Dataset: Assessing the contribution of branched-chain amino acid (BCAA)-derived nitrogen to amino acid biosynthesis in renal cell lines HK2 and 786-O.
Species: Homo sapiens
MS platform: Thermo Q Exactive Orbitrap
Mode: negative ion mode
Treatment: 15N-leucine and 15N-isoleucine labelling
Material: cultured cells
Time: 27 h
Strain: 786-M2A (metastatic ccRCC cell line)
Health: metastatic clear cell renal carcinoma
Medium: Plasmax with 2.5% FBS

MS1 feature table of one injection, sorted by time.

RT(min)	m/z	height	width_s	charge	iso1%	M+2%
17.88	426.795	8.4e4	15	-	-	-
17.88	298.861	8.0e4	8	-	-	-
17.91	118.951	1.6e5	68	-	-	-
17.91	174.917	1.2e5	17	-	-	-
17.91	184.935	7.0e4	6	-	-	-
17.91	116.934	5.4e4	10	-	-	-
17.93	116.928	3.4e5	10	-	-	-
17.93	93.019	1.2e5	14	-	-	-
17.93	117.954	8.3e4	14	-	-	-
17.93	216.930	5.6e4	13	-	-	-
17.95	107.934	4.3e5	40	-	-	-
17.95	134.973	6.1e4	18	-	-	-
17.97	114.936	7.7e4	27	-	-	-
17.97	652.729	5.5e4	8	-	-	-
18.03	76.970	1.4e5	32	-	-	-
18.05	129.092	5.2e5	13	-	-	-
18.05	101.981	3.0e5	37	-	-	-
18.05	118.918	9.3e4	11	-	-	-
18.08	78.959	1.1e5	125	-	-	-
18.08	734.732	5.9e4	17	-	-	-
18.10	123.902	6.4e5	104	-	-	-
18.10	95.980	2.6e5	29	-	-	-
18.10	150.962	7.0e4	5	-	-	-
18.10	306.076	5.3e4	92	-	-	-
18.10	160.935	5.3e4	37	-	-	-
18.12	89.024	2.6e5	57	-	-	-
18.14	125.900	2.3e5	21	-	-	-
18.14	76.970	1.8e5	8	-	-	-
18.16	450.840	5.6e4	52	-	-	-
18.18	93.001	2.9e5	108	-	-	-
18.18	134.985	1.4e5	97	-	-	-
18.18	160.849	6.1e4	101	-	-	-
18.20	130.963	7.6e4	48	-	-	-
18.20	150.962	6.4e4	15	-	-	-
18.22	344.876	9.3e4	73	-	-	-
18.22	458.827	5.6e4	27	-	-	-
18.24	125.900	2.3e5	10	-	-	-
18.24	136.962	1.1e5	49	-	-	-
18.24	100.996	7.1e4	14	-	-	-
18.27	134.973	5.6e4	23	-	-	-
18.27	546.823	5.3e4	41	-	-	-
18.29	140.965	1.5e5	73	-	-	-
18.29	367.881	1.2e5	29	-	-	-
18.29	115.003	6.8e4	41	-	-	-
18.31	107.934	3.6e5	112	-	-	-
18.31	156.951	1.4e5	11	-	-	-
18.31	311.891	7.6e4	47	-	-	-
18.35	85.029	2.3e5	15	-	-	-
18.35	120.972	2.2e5	38	-	-	-
18.35	347.885	1.2e5	37	-	-	-
18.35	612.795	1.0e5	36	-	-	-
18.35	200.932	9.9e4	66	-	-	-
18.37	129.092	5.5e5	19	-	-	-
18.37	125.900	2.3e5	38	-	-	-
18.37	178.975	5.6e4	55	-	-	-
18.41	291.894	9.8e4	96	-	-	-
18.41	397.858	8.2e4	51	-	-	-
18.41	417.855	7.3e4	35	-	-	-
18.46	76.970	1.8e5	18	-	-	-
18.46	364.873	9.1e4	39	-	-	-
18.46	100.982	8.0e4	23	-	-	-
18.46	100.996	6.5e4	8	-	-	-
18.46	425.842	5.4e4	29	-	-	-
18.52	146.965	2.7e5	23	-	-	-
18.52	95.980	2.7e5	9	-	-	-
18.54	129.092	5.6e5	10	-	-	-
18.54	101.981	2.5e5	55	-	-	-
18.58	117.928	1.8e5	45	-	-	-
18.63	121.029	6.6e5	76	-	-	-
18.69	96.960	9.0e4	226	-	-	-
18.73	116.035	6.9e4	236	-	-	-
18.75	120.972	2.7e5	31	-	-	-
18.77	142.050	6.1e4	266	-	-	-
18.82	85.029	2.2e5	36	-	-	-
18.90	140.978	3.3e5	31	-	-	-
18.90	117.928	1.9e5	23	-	-	-
18.90	272.883	1.9e5	115	-	-	-
18.90	76.970	1.7e5	27	-	-	-
18.95	129.092	5.5e5	23	-	-	-
18.95	122.967	4.5e5	15	-	-	-
18.95	96.977	2.1e5	119	-	-	-
18.99	98.024	2.7e5	97	-	-	-
18.99	125.900	1.7e5	17	-	-	-
19.03	157.123	9.1e5	13	-	-	-
19.03	361.864	6.3e4	75	-	-	-
19.06	129.092	5.4e5	14	-	-	-
19.10	115.003	7.5e4	30	-	-	-
19.14	85.029	2.1e5	9	-	-	-
19.14	76.970	1.8e5	18	-	-	-
19.16	105.936	6.7e5	40	-	-	-
19.18	95.980	2.9e5	50	-	-	-
19.18	94.964	1.3e5	77	-	-	-
19.20	134.961	2.5e5	81	-	-	-
19.25	115.003	8.7e4	5	-	-	-
19.27	125.900	1.8e5	36	-	-	-
19.27	214.832	5.2e4	113	-	-	-
19.29	145.123	1.9e5	102	-	-	-
19.31	85.029	2.2e5	19	-	-	-
19.35	115.003	8.0e4	50	-	-	-
19.38	129.092	5.6e5	37	-	-	-
19.48	157.123	8.8e5	34	-	-	-
19.50	156.943	1.0e6	8	1	2	-
19.50	98.024	2.2e5	18	-	-	-
19.61	117.928	1.8e5	38	-	-	-
19.64	156.943	9.9e5	21	-	-	-
19.70	76.970	1.7e5	22	-	-	-
19.70	125.900	1.5e5	5	-	-	-
19.76	80.917	2.2e5	165	-	-	-
19.76	255.900	6.2e4	53	-	-	-
19.81	85.029	2.0e5	21	-	-	-
19.81	125.900	1.3e5	7	-	-	-
19.83	391.842	5.2e4	43	-	-	-
19.87	96.977	1.8e5	19	-	-	-
19.89	93.001	2.8e5	321	-	-	-
19.89	98.024	2.4e5	5	-	-	-
19.91	92.021	1.6e5	395	-	-	-
19.94	157.123	8.9e5	8	-	-	-
19.94	428.825	5.4e4	133	-	-	-
19.96	85.029	2.0e5	6	-	-	-
19.98	156.943	9.3e5	16	-	-	-
19.98	117.928	1.9e5	22	-	-	-
19.98	102.056	1.8e5	9	-	-	-
19.98	125.900	1.4e5	14	-	-	-
20.00	172.957	1.0e6	13	-	-	-
20.00	129.092	5.5e5	12	-	-	-
20.00	105.936	5.2e5	44	-	-	-
20.00	95.980	2.7e5	164	-	-	-
20.02	98.024	2.4e5	14	-	-	-
20.04	144.975	6.4e5	33	-	-	-
20.04	134.961	2.7e5	49	-	-	-
20.07	102.056	2.0e5	33	-	-	-
20.07	125.900	1.4e5	14	-	-	-
20.13	134.961	2.7e5	9	-	-	-
20.13	85.029	2.0e5	14	-	-	-
20.15	129.092	5.0e5	10	-	-	-
20.24	76.970	1.5e5	8	-	-	-
20.26	121.029	6.5e5	123	-	-	-
20.31	117.928	1.6e5	12	-	-	-
20.31	164.939	1.0e5	138	-	-	-
20.33	125.900	1.1e5	9	-	-	-
20.35	98.024	2.3e5	29	-	-	-
20.37	157.123	8.8e5	21	-	-	-
20.37	76.970	1.6e5	14	-	-	-
20.37	152.927	6.4e4	156	-	-	-
20.39	84.009	4.6e5	21	-	-	-
20.41	156.943	9.5e5	21	-	-	-
20.41	94.964	1.4e5	125	-	-	-
20.41	125.900	1.3e5	22	-	-	-
20.44	120.972	4.1e5	98	-	-	-
20.44	388.833	6.9e4	106	-	-	-
20.44	322.861	6.4e4	110	-	-	-
20.46	85.029	2.0e5	17	-	-	-
20.50	107.934	2.4e5	26	-	-	-
20.54	154.959	8.2e4	159	-	-	-
20.57	157.123	8.8e5	8	-	-	-
20.57	165.019	2.5e5	238	-	-	-
20.57	76.970	1.6e5	5	-	-	-
20.57	256.890	1.2e5	133	-	-	-
20.59	105.936	4.7e5	14	-	-	-
20.59	125.900	1.6e5	26	-	-	-
20.61	156.943	9.0e5	6	-	-	-
20.63	129.055	1.7e5	24	-	-	-
20.65	134.961	2.7e5	12	-	-	-
20.65	117.928	2.2e5	28	-	-	-
20.67	144.975	6.3e5	22	-	-	-
20.72	156.943	9.4e5	11	-	-	-
20.72	120.972	4.1e5	57	-	-	-
20.74	157.123	8.7e5	6	-	-	-
20.76	76.970	1.5e5	15	-	-	-
20.76	235.904	5.5e4	116	-	-	-
20.78	168.961	1.2e5	118	-	-	-
20.82	85.029	2.0e5	19	-	-	-
20.82	172.970	1.8e5	166	-	-	-
20.82	191.019	1.4e5	193	-	-	-
20.82	118.009	1.2e5	241	-	-	-
20.82	190.918	1.0e5	132	-	-	-
20.89	129.092	5.3e5	14	-	-	-
20.89	76.970	1.6e5	8	-	-	-
20.89	118.918	6.2e4	5	-	-	-
20.91	262.144	6.8e4	61	-	-	-
20.97	156.942	9.6e5	10	-	-	-
20.97	157.123	8.9e5	8	-	-	-
20.97	144.975	6.9e5	37	-	-	-
20.97	195.905	5.8e5	24	1	8	-
20.97	117.928	2.7e5	13	-	-	-
20.97	143.915	2.2e5	194	-	-	-
20.97	192.911	1.8e5	27	-	-	-
20.97	196.903	1.4e5	31	-	-	-
20.97	288.886	1.1e5	283	-	-	-
20.99	118.927	5.6e4	26	-	-	-
21.02	78.919	1.9e5	163	-	-	-
21.04	156.942	7.9e5	10	-	-	-
21.06	157.123	8.9e5	5	-	-	-
21.15	76.970	1.7e5	17	-	-	-
21.17	129.092	5.4e5	19	-	-	-
21.17	117.928	2.5e5	10	-	-	-
21.17	272.883	2.5e5	39	-	-	-
21.17	85.029	2.0e5	24	-	-	-
21.17	99.926	1.1e5	206	-	-	-
21.17	273.882	5.5e4	26	-	-	-
